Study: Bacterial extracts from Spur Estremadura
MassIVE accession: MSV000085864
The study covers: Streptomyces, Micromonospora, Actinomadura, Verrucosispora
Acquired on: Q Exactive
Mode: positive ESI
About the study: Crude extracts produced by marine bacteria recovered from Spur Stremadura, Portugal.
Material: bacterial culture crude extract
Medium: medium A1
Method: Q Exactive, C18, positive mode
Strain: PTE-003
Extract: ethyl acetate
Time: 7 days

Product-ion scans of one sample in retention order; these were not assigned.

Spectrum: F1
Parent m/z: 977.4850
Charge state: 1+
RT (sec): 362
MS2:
105.0703 (1.6)
121.0650 (1.7)
133.1015 (1.7)
147.0803 (7.0)
161.0960 (24.4)
175.1118 (17.6)
189.1273 (11.4)
203.1429 (3.3)
234.1295 (2.7)
245.1898 (9.0)
274.1610 (5.5)
357.2588 (7.7)
358.2548 (100.0)
977.4822 (10.0)

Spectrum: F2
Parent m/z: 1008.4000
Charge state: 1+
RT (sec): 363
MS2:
87.0446 (3.4)
89.0602 (74.8)
115.0757 (4.0)
133.0860 (33.3)
149.0233 (100.0)
175.0393 (3.2)
177.1121 (7.5)
193.0495 (63.7)
237.0755 (20.5)
263.0902 (5.1)
281.1018 (31.7)
325.1274 (6.7)
473.1447 (13.5)
517.1694 (3.3)

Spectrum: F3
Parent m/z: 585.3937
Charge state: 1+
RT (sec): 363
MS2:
87.0445 (3.7)
105.0701 (3.5)
107.0493 (2.9)
119.0858 (3.5)
133.1011 (2.8)
147.0803 (12.0)
161.0960 (38.5)
175.1117 (28.8)
189.1272 (19.4)
203.1432 (5.5)
245.1898 (11.6)
290.2476 (14.6)
396.2894 (9.1)
434.2899 (100.0)

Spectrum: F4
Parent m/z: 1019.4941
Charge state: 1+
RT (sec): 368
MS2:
105.0701 (1.7)
121.0649 (1.5)
147.0803 (6.0)
161.0960 (21.5)
175.1117 (19.0)
189.1273 (10.6)
203.1430 (2.6)
234.1291 (2.5)
245.1898 (7.9)
274.1609 (4.1)
288.1762 (2.4)
357.2581 (8.1)
358.2548 (100.0)
1019.4928 (3.8)

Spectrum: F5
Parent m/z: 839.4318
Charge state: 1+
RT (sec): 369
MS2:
147.0804 (9.4)
161.0960 (27.2)
171.0626 (14.6)
175.1116 (24.0)
189.1272 (12.2)
203.1430 (3.2)
245.1898 (8.1)
319.0785 (29.9)
332.2578 (12.7)
374.2689 (15.9)
414.2612 (100.0)
448.1574 (50.3)
650.3176 (8.3)
692.3398 (37.2)

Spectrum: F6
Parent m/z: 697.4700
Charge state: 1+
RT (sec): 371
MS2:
147.0805 (2.0)
161.0959 (7.7)
174.1150 (2.6)
175.1113 (6.1)
187.1228 (1.9)
188.1310 (1.7)
189.1249 (2.2)
245.1896 (1.8)
290.1648 (33.7)
304.1804 (6.5)
305.1883 (51.5)
306.1963 (10.9)
392.2791 (16.6)
550.3789 (100.0)

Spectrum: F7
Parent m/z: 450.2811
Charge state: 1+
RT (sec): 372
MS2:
87.0445 (23.2)
130.0862 (13.7)
135.0440 (5.6)
149.0596 (6.8)
163.0752 (16.7)
177.0909 (52.9)
190.1072 (56.9)
191.1064 (82.1)
205.1221 (24.5)
219.1376 (4.8)
261.1846 (100.0)
339.2678 (5.4)
414.2998 (15.3)
450.2844 (50.3)

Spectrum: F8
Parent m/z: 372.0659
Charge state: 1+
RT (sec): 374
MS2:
98.9846 (100.0)
100.9887 (1.0)
111.0443 (1.2)
129.0546 (1.7)
174.9921 (25.8)
176.9891 (9.6)
199.0752 (2.4)
250.9999 (12.8)
252.9969 (3.8)
254.9944 (1.7)
327.0079 (4.8)

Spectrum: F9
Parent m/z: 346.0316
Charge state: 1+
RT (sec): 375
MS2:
98.9845 (100.0)
174.9919 (23.1)
176.9888 (11.5)
250.9997 (5.8)
252.9967 (11.4)
329.0046 (4.5)

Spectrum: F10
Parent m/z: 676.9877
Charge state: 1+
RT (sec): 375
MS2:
98.9845 (24.0)
117.0911 (1.8)
139.0154 (6.5)
174.9920 (4.8)
176.9890 (4.4)
196.9738 (2.3)
215.0230 (1.7)
252.9969 (3.1)
272.9817 (22.7)
274.9787 (10.9)
329.0053 (1.8)
330.0086 (1.6)
348.9898 (100.0)
350.9869 (99.7)

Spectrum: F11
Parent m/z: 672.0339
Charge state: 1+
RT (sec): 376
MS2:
98.9845 (100.0)
174.9919 (38.3)
176.9888 (7.4)
250.9998 (21.7)
252.9967 (10.7)
327.0076 (15.8)
329.0047 (15.3)

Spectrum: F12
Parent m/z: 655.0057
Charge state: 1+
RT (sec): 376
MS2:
98.9845 (100.0)
174.9920 (30.4)
176.9889 (5.8)
250.9998 (13.8)
252.9968 (7.0)
327.0076 (3.0)
329.0048 (2.9)
